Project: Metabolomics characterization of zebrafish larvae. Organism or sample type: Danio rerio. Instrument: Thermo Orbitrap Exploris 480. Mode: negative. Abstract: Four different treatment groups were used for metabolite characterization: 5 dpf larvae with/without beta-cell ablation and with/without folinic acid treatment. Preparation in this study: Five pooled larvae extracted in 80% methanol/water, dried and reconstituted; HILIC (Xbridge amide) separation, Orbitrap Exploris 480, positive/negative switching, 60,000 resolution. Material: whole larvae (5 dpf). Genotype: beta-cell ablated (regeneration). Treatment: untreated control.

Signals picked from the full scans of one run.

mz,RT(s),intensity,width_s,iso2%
303.018,159,9.2e4,4,-
218.013,159,8.9e4,3,-
188.065,159,8.8e4,7,-
98.283,159,8.0e4,4,-
434.201,159,6.1e4,3,-
858.521,159,3.7e5,8,-
385.065,159,3.6e5,5,-
126.031,159,2.8e5,7,-
178.815,159,2.7e5,3,-
267.748,159,1.9e5,4,-
176.817,159,1.9e5,3,-
350.164,159,1.6e5,5,-
217.042,159,1.5e5,4,-
252.091,159,1.4e5,6,-
895.533,159,1.2e5,10,-
180.813,159,1.2e5,4,-
269.746,159,1.1e5,4,-
338.164,159,1.0e5,5,-
175.025,159,8.3e4,7,-
561.156,159,8.1e4,5,-
289.002,159,7.9e4,3,-
362.163,159,7.6e4,6,-
427.176,159,7.2e4,5,-
364.143,159,7.2e4,9,-
859.533,160,3.9e5,9,-
170.057,160,3.1e5,5,-
747.519,160,3.0e5,16,-
786.649,160,2.5e5,17,-
313.696,160,2.3e5,9,-
98.172,160,2.0e5,9,-
454.329,160,1.8e5,5,-
206.034,160,1.5e5,5,-
92.726,160,1.1e5,5,-
535.198,160,1.0e5,5,-
290.197,160,9.8e4,4,-
245.139,160,9.4e4,4,-
358.133,160,7.2e4,5,-
171.139,160,6.1e4,7,-
85.004,161,5.9e5,5,-
375.112,161,2.4e5,4,-
231.992,161,2.2e5,3,-
200.002,161,1.9e5,5,-
287.198,161,1.6e5,5,-
225.113,161,9.0e4,14,-
230.960,161,8.9e4,5,-
217.059,161,7.4e4,5,-
232.958,161,6.6e4,5,-
171.848,161,4.1e5,10,-
249.983,161,3.4e5,4,-
222.017,161,3.0e5,5,-
393.007,161,2.7e5,5,-
251.981,161,2.4e5,5,-
226.761,161,2.1e5,7,-
315.182,161,2.0e5,5,-
348.148,161,1.6e5,4,-
181.842,161,1.6e5,7,-
229.108,161,1.6e5,6,-
225.017,161,1.3e5,6,-
296.962,161,1.3e5,8,-
427.097,161,8.5e4,4,-
226.007,161,8.0e4,4,-
367.178,161,6.5e4,10,-
187.061,161,6.4e4,9,-
225.008,162,6.3e5,6,-
401.161,162,4.7e5,5,-
787.652,162,4.2e5,17,-
220.767,162,3.9e5,7,-
303.681,162,3.6e5,3,-
860.540,162,3.0e5,9,-
159.103,162,2.9e5,5,-
301.683,162,2.7e5,4,-
196.998,162,2.5e5,4,-
290.143,162,2.1e5,5,-
391.285,162,2.1e5,4,-
333.192,162,2.1e5,8,-
325.083,162,1.9e5,4,-
179.844,162,1.8e5,7,-
305.679,162,1.7e5,3,-
384.185,162,1.6e5,5,-
871.532,162,1.3e5,12,-
331.186,162,1.2e5,7,-
299.685,162,1.1e5,3,-
332.559,162,1.0e5,3,-
342.059,162,9.7e4,3,-
409.117,162,9.2e4,6,-
429.095,162,8.7e4,4,-
336.128,162,8.2e4,5,-
260.936,162,8.0e4,3,-
239.033,162,6.7e4,3,-
521.275,162,6.5e4,5,-
85.004,163,6.5e5,9,-
167.028,163,2.2e5,4,-
278.107,163,1.6e5,9,-
384.102,163,1.3e5,4,-
411.114,163,1.1e5,5,-
280.122,163,1.1e5,11,-
239.073,163,6.2e4,4,-
216.981,163,3.9e5,4,-
336.149,163,3.2e5,4,-
298.959,163,1.3e5,7,-
297.585,163,7.9e4,4,-
176.850,163,6.3e4,7,-
264.935,164,4.1e5,5,-
397.114,164,4.1e5,5,-
157.087,164,3.9e5,5,-
173.118,164,3.4e5,5,-
165.056,164,3.2e5,7,-
226.021,164,1.7e5,5,-
123.045,164,1.6e5,5,-
298.941,164,1.6e5,9,-
300.939,164,1.6e5,7,-
292.094,164,1.5e5,3,-
322.133,164,1.4e5,6,-
301.166,164,1.3e5,6,-
238.018,164,1.1e5,5,-
243.124,164,8.8e4,11,-
213.026,164,8.7e4,4,-
174.086,164,8.1e4,7,-
272.060,164,6.5e4,5,-
326.270,165,5.1e5,17,-
266.933,165,3.2e5,5,-
183.502,165,2.7e5,4,-
392.084,165,2.5e5,3,-
387.145,165,2.3e5,4,-
311.698,165,2.3e5,9,-
165.019,165,2.3e5,11,-
519.260,165,2.0e5,5,-
334.134,165,1.9e5,4,-
187.134,165,1.9e5,5,-
260.780,165,1.4e5,11,-
201.040,165,1.4e5,9,-
256.784,165,1.3e5,10,-
748.522,165,1.2e5,17,-
299.186,165,1.2e5,7,-
379.252,165,1.1e5,4,-
382.169,165,1.1e5,3,-
368.012,165,1.1e5,3,-
270.117,165,1.0e5,6,-
214.029,165,1.0e5,3,-
92.838,165,8.2e4,14,-
384.061,165,8.2e4,3,-
173.046,165,8.1e4,8,-
138.050,165,6.7e4,11,-
163.040,165,6.7e4,3,-
251.129,165,6.3e4,5,-
519.203,165,4.2e5,5,-
184.001,165,4.1e5,7,-
247.003,165,2.3e5,3,-
507.202,165,2.2e5,8,-
189.077,165,2.2e5,4,-
258.782,165,2.1e5,10,-
117.092,165,1.8e5,4,-
313.050,165,1.6e5,5,-
196.536,165,1.5e5,4,-
347.208,165,1.5e5,4,-
146.908,165,1.3e5,11,-
315.694,165,1.2e5,9,-
288.128,165,1.1e5,4,-
285.171,165,1.0e5,8,-
773.534,165,9.6e4,15,-
200.031,165,9.5e4,5,-
165.979,165,8.0e4,3,-
475.291,165,7.9e4,5,-
288.352,165,7.8e4,7,-
473.276,165,7.6e4,5,-
405.249,165,7.2e4,10,-
395.114,165,5.9e4,3,-
229.145,166,6.7e5,5,-
199.098,166,5.1e5,4,-
311.071,166,3.6e5,4,-
275.150,166,3.4e5,4,-
265.110,166,3.3e5,5,-
186.067,166,3.2e5,5,-
286.969,166,2.1e5,5,-
188.002,166,1.5e5,4,-
211.134,166,1.4e5,5,-
287.150,166,1.3e5,7,-
269.049,166,1.1e5,3,-
187.098,166,1.1e5,5,-
143.979,166,9.8e4,5,-
332.117,166,9.2e4,5,-
197.082,166,9.2e4,4,-
331.140,166,8.1e4,9,-
531.227,166,7.8e4,3,-
172.528,166,7.7e4,3,-
340.143,166,7.0e4,3,-
155.108,166,6.1e4,3,-
216.012,167,4.1e5,5,-
183.103,167,2.8e5,5,-
192.034,167,2.2e5,3,-
216.263,167,1.8e5,6,-
224.060,167,1.8e5,4,-
255.124,167,1.6e5,7,-
212.023,167,1.5e5,6,-
153.086,167,1.4e5,7,-
127.004,167,1.1e5,4,-
143.483,167,9.8e4,4,-
358.170,167,8.2e4,3,-
232.065,167,7.4e4,4,-
204.067,167,5.8e5,5,-
193.051,167,5.8e5,3,-
309.280,167,2.5e5,13,-
250.075,167,1.8e5,5,-
537.213,167,1.7e5,6,-
241.108,167,1.5e5,7,-
545.278,167,1.3e5,5,-
316.991,167,1.2e5,5,-
273.134,167,1.1e5,8,-
303.138,167,9.8e4,3,-
389.218,167,8.1e4,9,-
127.040,167,6.2e4,8,-
294.062,168,3.6e5,4,-
475.066,168,3.0e5,3,-
364.122,168,1.9e5,5,-
300.156,168,1.7e5,5,-
170.082,168,1.2e5,5,-
391.198,168,8.6e4,7,-
313.636,168,8.4e4,4,-
230.997,168,7.8e4,7,-
103.015,168,7.4e4,39,-
550.278,168,7.0e4,4,-
227.073,168,5.9e4,5,-
88.004,169,3.6e5,8,-
267.976,169,3.4e5,4,-
265.978,169,3.3e5,4,-
224.026,169,1.3e5,4,-
472.114,169,1.3e5,3,-
112.015,169,1.3e5,8,-
477.250,169,1.1e5,3,-
135.042,169,7.3e4,8,-
202.091,169,6.2e4,9,-
132.929,169,6.0e4,16,-
238.076,169,6.7e5,3,-
264.091,169,6.4e5,4,-
399.145,169,5.8e5,3,-
251.059,169,5.0e5,5,-
222.029,169,3.9e5,3,-
378.069,169,3.1e5,3,-
246.073,169,2.3e5,3,-
114.936,169,2.2e5,7,-
241.073,169,2.1e5,4,-
233.030,169,1.7e5,3,-
378.168,169,1.7e5,3,-
236.093,169,1.7e5,3,-
220.055,169,1.6e5,4,-
168.041,169,1.6e5,3,-
200.056,169,1.4e5,3,-
593.369,169,1.4e5,4,-
259.099,169,1.3e5,3,-
169.087,169,1.2e5,12,-
214.833,169,1.2e5,7,-
145.087,169,1.1e5,15,-
212.835,169,1.1e5,7,-
237.088,169,1.0e5,6,-
271.155,169,9.9e4,8,-
245.096,169,9.7e4,3,-
257.102,169,9.2e4,7,-
143.071,169,8.9e4,9,-
563.124,169,8.8e4,3,-
207.103,169,8.7e4,3,-
276.128,169,8.1e4,4,-
461.276,169,7.2e4,5,-
148.907,169,6.7e4,14,-
810.525,169,6.6e4,24,-
343.149,170,5.5e5,3,-
215.020,170,4.5e5,72,-
255.078,170,4.0e5,3,-
265.075,170,3.2e5,7,-
319.140,170,3.1e5,5,-
217.108,170,3.0e5,5,-
280.119,170,2.7e5,3,-
413.182,170,2.5e5,3,-
591.354,170,2.1e5,3,-
204.104,170,2.0e5,6,-
297.057,170,1.7e5,3,-
286.204,170,1.7e5,3,-
191.020,170,1.4e5,5,-
312.629,170,1.3e5,4,-
431.229,170,1.2e5,4,-
390.138,170,1.2e5,3,-
248.060,170,1.2e5,7,-
225.077,170,1.1e5,5,-
577.151,170,1.1e5,3,-
257.139,170,1.1e5,9,-
332.154,170,9.9e4,3,-
304.660,170,9.8e4,7,-
221.073,170,9.8e4,3,-
128.018,170,9.6e4,3,-
189.529,170,9.5e4,3,-
359.113,170,9.4e4,3,-
318.065,170,9.2e4,3,-
897.548,170,8.7e4,13,-
535.197,170,8.3e4,8,-
445.244,170,8.0e4,7,-
419.265,170,7.5e4,5,-
375.203,170,7.3e4,9,-
262.075,170,5.9e4,3,-
193.035,171,6.1e5,5,-
286.003,171,3.9e5,4,-
123.902,171,3.1e5,14,-
444.123,171,2.9e5,3,-
296.096,171,2.6e5,4,-
297.088,171,2.4e5,3,-
271.040,171,2.3e5,3,-
578.134,171,2.0e5,3,-
447.260,171,1.8e5,4,-
200.104,171,1.3e5,3,-
405.213,171,1.1e5,3,-
201.113,171,9.1e4,15,-
441.156,171,8.1e4,3,-
267.056,172,6.6e5,3,-
342.141,172,5.4e5,4,-
97.030,172,4.7e5,5,-
282.081,172,4.3e5,3,-
589.338,172,3.7e5,4,-
358.670,172,3.3e5,4,-
322.123,172,2.2e5,3,-
245.103,172,2.0e5,5,-
228.084,172,2.0e5,3,-
125.900,172,1.7e5,12,-
116.934,172,1.4e5,19,-
529.285,172,1.0e5,3,-
297.652,172,1.0e5,3,-
300.628,172,9.8e4,3,-
329.143,172,8.4e4,3,-
491.229,172,7.5e4,3,-
215.129,172,7.4e4,9,-
228.944,172,6.0e4,3,-
206.082,172,6.4e5,3,-
530.288,172,5.6e5,4,-
202.108,172,2.6e5,3,-
230.013,172,2.2e5,3,-
192.067,172,2.1e5,5,-
75.009,172,1.9e5,10,-
103.004,172,1.8e5,12,-
220.065,172,1.7e5,4,-
211.098,172,1.7e5,7,-
157.051,172,1.7e5,7,-
196.141,172,9.6e4,3,-
215.092,172,7.9e4,11,-
514.284,173,6.3e5,4,-
568.267,173,5.9e5,3,16
308.117,173,5.7e5,3,-
113.024,173,3.7e5,55,-
276.074,173,3.5e5,3,-
760.513,173,3.5e5,12,-
266.015,173,3.4e5,22,-
837.544,173,3.2e5,25,-
529.786,173,3.1e5,4,-
389.055,173,3.0e5,21,-
375.143,173,2.8e5,3,-
319.176,173,2.8e5,3,-
163.025,173,2.7e5,3,-
301.636,173,2.5e5,3,-
344.157,173,1.8e5,5,-
307.031,173,1.6e5,3,-
290.644,173,1.5e5,3,-
403.197,173,1.4e5,5,-
162.023,173,1.4e5,9,-
417.213,173,1.4e5,5,-
745.522,173,1.4e5,17,-
518.161,173,1.3e5,3,-
215.050,173,1.3e5,5,-
595.384,173,1.3e5,4,-
329.081,173,1.3e5,3,-
310.133,173,1.2e5,5,-
433.244,173,1.1e5,5,-
327.233,173,1.1e5,3,-
403.140,173,1.0e5,3,-
432.643,173,9.4e4,3,-
92.727,173,9.0e4,5,-
419.229,173,8.7e4,11,-
424.119,173,8.7e4,3,-
417.155,173,8.1e4,4,-
313.120,173,8.0e4,4,-
274.112,173,8.0e4,8,-
77.015,173,7.9e4,47,-
279.233,173,6.2e4,5,-
435.260,173,6.2e4,3,-
201.077,173,6.1e4,8,-
524.300,174,6.0e5,3,-
493.244,174,5.9e5,4,-
266.104,174,5.9e5,3,-
489.180,174,5.8e5,3,-
561.331,174,5.6e5,3,-
607.349,174,5.2e5,3,-
643.289,174,4.6e5,4,21
537.331,174,4.4e5,3,-
459.098,174,4.1e5,3,-
599.320,174,3.9e5,4,-
586.314,174,3.7e5,3,-
446.139,174,3.7e5,3,-
475.164,174,3.6e5,4,-
356.098,174,3.4e5,4,-
600.329,174,3.2e5,3,-
487.082,174,3.2e5,3,-
352.155,174,3.0e5,5,-
257.049,174,2.7e5,14,-
459.141,174,2.7e5,3,-
564.329,174,2.7e5,3,-
